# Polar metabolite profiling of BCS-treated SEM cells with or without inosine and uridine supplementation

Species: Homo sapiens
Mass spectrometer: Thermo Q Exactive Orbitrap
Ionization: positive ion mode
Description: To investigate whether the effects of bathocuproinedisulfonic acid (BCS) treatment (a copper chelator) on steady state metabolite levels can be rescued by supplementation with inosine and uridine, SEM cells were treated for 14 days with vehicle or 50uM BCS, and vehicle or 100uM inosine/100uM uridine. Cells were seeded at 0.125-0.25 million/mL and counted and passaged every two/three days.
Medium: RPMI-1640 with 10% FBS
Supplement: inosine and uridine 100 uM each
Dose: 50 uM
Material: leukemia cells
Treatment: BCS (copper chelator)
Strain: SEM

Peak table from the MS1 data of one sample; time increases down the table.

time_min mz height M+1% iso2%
2.35 384.222 7.9e5 - -
2.35 358.207 6.9e5 - -
2.35 299.161 3.4e5 - -
2.35 822.634 3.1e5 - -
2.37 705.950 3.7e5 - -
2.39 625.394 3.5e5 - -
2.41 358.367 7.4e5 - -
2.41 287.232 4.4e5 - -
2.41 448.987 4.3e5 - -
2.41 156.138 4.2e5 - -
2.41 736.575 3.1e5 - -
2.41 721.591 3.0e5 - -
2.43 609.399 6.1e5 - -
2.43 408.003 5.5e5 - -
2.43 202.144 4.6e5 - -
2.43 342.191 4.4e5 - -
2.44 314.180 6.0e5 - -
2.44 332.149 3.1e5 - -
2.46 739.951 3.0e5 - -
2.48 330.336 4.4e5 - -
2.48 196.097 3.9e5 - -
2.50 151.087 5.7e5 - -
2.50 169.086 3.9e5 - -
2.50 393.159 2.7e5 - -
2.52 194.081 5.4e5 - -
2.52 118.065 4.2e5 - -
2.52 354.336 3.7e5 - -
2.52 335.222 3.3e5 - -
2.52 370.279 3.1e5 - -
2.52 227.164 2.9e5 - -
2.52 586.362 2.8e5 - -
2.52 119.085 2.8e5 - -
2.54 133.086 5.4e5 - -
2.54 366.075 3.6e5 - -
2.54 444.379 3.4e5 - -
2.54 181.159 3.1e5 - -
2.56 417.020 8.5e5 - -
2.56 135.080 3.7e5 - -
2.56 163.148 3.4e5 - -
2.56 177.112 2.8e5 - -
2.58 212.149 5.4e5 - -
2.58 228.159 4.4e5 - -
2.58 217.107 2.4e5 - -
2.60 183.102 3.2e5 - -
2.60 282.279 2.7e5 - -
2.60 211.133 2.4e5 - -
2.60 229.143 1.9e5 - -
2.62 190.097 4.8e5 - -
2.62 333.206 2.8e5 - -
2.62 199.096 2.0e5 - -
2.64 125.096 3.6e5 - -
2.64 158.154 3.1e5 - -
2.64 155.107 2.8e5 - -
2.64 136.112 2.8e5 - -
2.64 144.065 2.7e5 - -
2.64 152.107 2.7e5 - -
2.64 172.097 2.6e5 - -
2.64 348.064 2.4e5 - -
2.64 359.371 2.2e5 - -
2.64 749.621 1.7e5 - -
2.66 124.112 5.4e5 - -
2.66 172.133 4.5e5 - -
2.66 237.169 4.1e5 - -
2.66 270.102 3.9e5 - -
2.66 243.099 3.2e5 - -
2.66 389.257 3.0e5 - -
2.66 150.128 2.7e5 - -
2.66 402.233 2.4e5 - -
2.66 190.050 2.2e5 - -
2.66 256.154 2.2e5 - -
2.67 296.131 7.3e5 - -
2.67 89.059 5.7e5 - -
2.67 192.069 3.0e5 - -
2.67 169.097 2.6e5 - -
2.67 219.057 2.4e5 - -
2.67 429.252 2.3e5 - -
2.67 754.535 2.1e5 - -
2.69 138.091 4.5e5 - -
2.69 181.026 4.1e5 - -
2.69 310.110 2.2e5 - -
2.69 125.071 2.1e5 - -
2.69 152.071 1.7e5 - -
2.71 130.086 6.0e5 - -
2.71 170.154 2.4e5 - -
2.73 253.128 6.0e5 - -
2.73 298.096 2.7e5 - -
2.73 341.043 2.5e5 - -
2.73 100.076 2.4e5 - -
2.73 214.144 2.4e5 - -
2.73 190.107 2.2e5 - -
2.73 172.152 1.9e5 - -
2.73 123.100 1.6e5 - -
2.75 110.024 5.3e5 - -
2.75 270.154 4.0e5 - -
2.75 131.085 2.8e5 - -
2.75 128.070 2.3e5 - -
2.75 186.112 1.9e5 - -
2.75 323.169 1.8e5 - -
2.75 283.078 1.7e5 - -
2.77 200.164 2.9e5 - -
